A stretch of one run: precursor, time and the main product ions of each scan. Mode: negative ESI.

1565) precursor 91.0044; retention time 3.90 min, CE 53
78.120:94.6
74.142:100.0
54.384:83.1
54.112:84.0

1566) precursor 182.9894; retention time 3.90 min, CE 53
112.987:25.8
68.996:100.0

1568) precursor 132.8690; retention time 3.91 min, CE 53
132.869:89.6
112.988:9.7
107.238:8.4
81.184:8.9
68.996:100.0
68.337:7.6
60.477:7.3

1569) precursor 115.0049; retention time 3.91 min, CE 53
91.988:100.0
87.665:84.4
78.620:71.3
71.702:70.6
71.014:84.6
58.587:74.5
57.725:71.2

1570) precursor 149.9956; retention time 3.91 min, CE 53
101.234:36.0
91.991:100.0
68.375:30.8
64.624:29.0
63.876:31.4
58.914:26.7
56.964:30.2
51.284:31.2

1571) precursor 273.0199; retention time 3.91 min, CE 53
199.577:50.4
157.901:49.0
103.642:42.5
94.515:43.9
91.992:89.9
68.996:100.0
66.480:39.7

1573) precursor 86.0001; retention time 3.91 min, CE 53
68.909:81.4
64.231:100.0

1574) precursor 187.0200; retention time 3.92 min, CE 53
164.193:59.6
91.994:100.0
91.989:95.1
70.083:66.1

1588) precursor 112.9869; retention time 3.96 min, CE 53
112.987:4.2
68.996:100.0

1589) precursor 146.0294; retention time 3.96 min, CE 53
133.059:61.6
91.993:100.0
56.953:50.1
55.038:43.1

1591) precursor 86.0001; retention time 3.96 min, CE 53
86.000:100.0
63.488:9.0
59.568:8.7
58.632:9.5
57.716:7.8
51.838:7.3
50.075:7.3

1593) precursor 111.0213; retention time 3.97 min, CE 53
111.021:88.7
97.220:62.9
97.049:68.2
91.993:100.0
64.613:56.2
57.795:61.4
54.593:48.4

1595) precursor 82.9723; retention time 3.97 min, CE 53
69.276:93.0
54.520:100.0
51.098:86.1

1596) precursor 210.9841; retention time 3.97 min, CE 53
207.832:75.6
203.991:69.1
135.030:100.0
133.921:72.3
91.994:99.8
91.989:93.0
84.953:62.2
62.054:64.6

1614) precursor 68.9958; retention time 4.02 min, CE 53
50.529:100.0

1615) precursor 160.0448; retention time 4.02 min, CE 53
152.199:100.0
126.873:90.3
121.484:87.4
91.508:96.1
65.252:94.1
55.320:87.5

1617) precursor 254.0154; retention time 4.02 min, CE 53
223.165:21.2
124.949:21.5
122.941:24.3
76.891:21.8
74.089:22.8
61.988:100.0

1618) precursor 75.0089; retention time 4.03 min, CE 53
75.009:100.0
63.149:33.8
62.779:27.7
58.947:31.2

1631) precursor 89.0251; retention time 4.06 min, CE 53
89.025:100.0
87.009:2.8
80.501:1.2
71.014:3.1
69.429:1.1
63.099:1.2
58.586:1.2

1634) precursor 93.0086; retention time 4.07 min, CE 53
93.010:100.0
65.999:29.0
65.015:70.3

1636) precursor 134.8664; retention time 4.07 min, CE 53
134.867:100.0
92.026:43.8
91.991:17.0
71.928:12.2
65.015:17.0

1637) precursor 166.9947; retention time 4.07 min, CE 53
154.083:36.6
91.994:100.0
91.988:68.4
81.876:26.7
77.938:29.0
69.055:28.1
68.996:43.8

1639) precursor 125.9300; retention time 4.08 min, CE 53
102.758:35.5
102.348:43.4
91.994:93.6
91.988:100.0
79.306:37.5
67.714:33.4
63.246:33.1
50.675:37.9

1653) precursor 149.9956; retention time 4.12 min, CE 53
149.995:100.0
116.866:36.2
115.051:34.6
66.050:31.3

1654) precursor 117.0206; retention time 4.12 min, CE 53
117.021:19.1
99.010:8.2
77.100:5.3
73.030:100.0

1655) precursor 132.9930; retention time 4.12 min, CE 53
112.987:10.9
91.990:41.2
68.996:100.0

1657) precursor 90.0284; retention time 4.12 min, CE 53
90.029:100.0
74.174:47.8
73.914:42.7
71.332:45.2
71.214:52.3
56.613:44.6
55.238:36.8

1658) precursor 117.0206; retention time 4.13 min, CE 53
91.989:100.0
86.208:33.0
72.941:26.2
65.007:26.3

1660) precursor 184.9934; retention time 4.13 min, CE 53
91.993:67.2
68.996:100.0
57.897:39.4
56.963:32.8
55.008:32.7

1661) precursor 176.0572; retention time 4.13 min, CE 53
127.064:68.2
95.933:70.8
91.990:100.0
75.036:72.1

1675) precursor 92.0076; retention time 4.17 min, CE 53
83.228:100.0
71.335:81.5
60.396:98.8

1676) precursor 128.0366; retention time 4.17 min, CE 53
128.036:100.0
123.237:12.3
114.558:14.8
103.524:11.6
91.990:51.4
72.535:11.5
70.745:11.2
68.675:11.3
50.501:11.1

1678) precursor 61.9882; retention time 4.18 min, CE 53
61.988:100.0

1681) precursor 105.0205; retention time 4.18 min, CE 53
105.021:100.0
91.992:64.4
77.907:24.6
74.887:24.7
72.993:30.2
59.014:30.5

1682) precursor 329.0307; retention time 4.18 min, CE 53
194.105:23.7
124.009:25.0
91.994:55.7
91.988:78.4
79.958:100.0
77.998:19.3

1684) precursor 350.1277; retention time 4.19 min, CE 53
91.994:63.4
91.988:61.2
79.958:100.0
75.945:26.3
74.991:22.9
50.920:23.5
50.045:22.1

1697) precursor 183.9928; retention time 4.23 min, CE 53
128.853:5.8
113.990:25.6
112.987:6.8
91.993:8.3
69.999:43.0
68.996:100.0

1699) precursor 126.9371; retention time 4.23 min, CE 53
91.993:39.6
87.814:30.8
82.947:100.0
72.671:27.1
54.213:34.1
53.470:23.7
50.157:28.0

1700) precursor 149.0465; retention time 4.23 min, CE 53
91.989:100.0
58.255:80.3
53.758:80.6
52.273:81.4

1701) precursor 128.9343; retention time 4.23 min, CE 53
84.944:100.0
77.943:44.5

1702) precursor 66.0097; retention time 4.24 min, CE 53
66.010:100.0
63.955:2.8
61.904:2.9

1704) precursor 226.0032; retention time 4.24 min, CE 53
222.129:54.6
110.109:41.4
100.042:54.4
91.992:100.0
91.987:50.8
80.966:77.9
79.958:72.0
71.089:39.1

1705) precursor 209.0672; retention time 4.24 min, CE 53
139.250:47.2
113.561:48.0
95.286:43.9
91.991:100.0
70.572:40.4
68.679:39.0
62.398:36.6
58.929:35.4
54.438:35.1

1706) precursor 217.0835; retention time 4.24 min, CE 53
91.993:100.0
87.337:52.6
83.700:44.6
58.522:38.6
57.166:36.5
54.477:42.3
50.802:37.9

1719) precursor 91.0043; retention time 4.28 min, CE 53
66.725:90.1
66.229:88.0
63.797:100.0
62.745:97.0

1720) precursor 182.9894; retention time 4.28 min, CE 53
112.987:23.5
68.996:100.0

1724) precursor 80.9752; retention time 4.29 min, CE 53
75.334:97.1
57.608:100.0
57.050:94.1

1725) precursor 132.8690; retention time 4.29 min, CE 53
132.870:71.6
122.880:13.6
112.987:18.6
91.992:12.8
71.014:11.8
68.996:100.0

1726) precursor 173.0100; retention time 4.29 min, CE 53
124.989:61.0
122.207:45.6
100.625:39.4
96.575:44.4
91.994:85.5
91.988:100.0
89.274:44.9
85.476:41.3
84.490:38.1
81.804:40.2
70.778:46.1
55.650:41.0

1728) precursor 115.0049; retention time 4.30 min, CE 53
91.992:100.0
83.548:84.5
82.255:81.6
80.029:95.1
63.835:86.3
53.704:87.5
53.295:77.1

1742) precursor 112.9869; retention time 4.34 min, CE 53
112.988:3.8
91.992:2.0
68.996:100.0

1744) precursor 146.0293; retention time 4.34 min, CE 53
108.163:91.1
107.750:99.5
78.001:100.0

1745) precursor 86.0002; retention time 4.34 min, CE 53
86.000:100.0
82.324:12.9
72.902:12.8
69.391:13.5

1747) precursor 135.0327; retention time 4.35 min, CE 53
135.033:86.5
92.026:100.0
65.015:44.8

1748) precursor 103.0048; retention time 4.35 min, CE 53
82.548:89.4
75.412:88.7
73.014:98.1
63.020:87.6
59.014:100.0
54.456:70.9

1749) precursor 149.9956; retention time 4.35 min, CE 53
122.135:100.0
106.743:92.2
64.536:66.0
63.914:70.0
55.748:86.0
52.463:67.3

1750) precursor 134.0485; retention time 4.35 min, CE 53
90.074:92.6
86.097:100.0
81.025:95.6
52.636:82.7
50.086:92.0

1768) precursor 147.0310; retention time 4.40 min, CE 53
140.178:52.5
129.021:100.0
91.993:51.6
85.030:54.6
57.035:45.8

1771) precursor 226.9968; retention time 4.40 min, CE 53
91.989:100.0
62.645:20.9

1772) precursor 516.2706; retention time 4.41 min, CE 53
475.353:21.4
454.742:21.6
417.663:23.5
408.285:81.8
188.154:21.7
176.144:20.2
153.936:23.1
91.991:100.0
81.954:55.8
79.957:18.6

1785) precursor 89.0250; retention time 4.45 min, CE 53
89.025:100.0
87.009:2.4
71.014:3.7

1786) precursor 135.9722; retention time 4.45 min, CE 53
135.973:88.5
93.030:100.0
93.023:18.6
92.026:33.1
91.992:32.0
80.966:7.4
79.958:8.0
67.013:9.5
67.007:7.2
66.018:32.2
66.010:9.4
65.015:37.8

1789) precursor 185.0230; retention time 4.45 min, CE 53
81.174:37.9
71.255:34.5
69.876:33.5
68.996:100.0

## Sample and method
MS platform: Thermo Q Exactive Orbitrap
Preparation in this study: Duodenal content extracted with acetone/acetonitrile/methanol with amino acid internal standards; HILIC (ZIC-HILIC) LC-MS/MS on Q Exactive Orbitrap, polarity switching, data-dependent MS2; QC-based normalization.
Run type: pooled QC
Sample: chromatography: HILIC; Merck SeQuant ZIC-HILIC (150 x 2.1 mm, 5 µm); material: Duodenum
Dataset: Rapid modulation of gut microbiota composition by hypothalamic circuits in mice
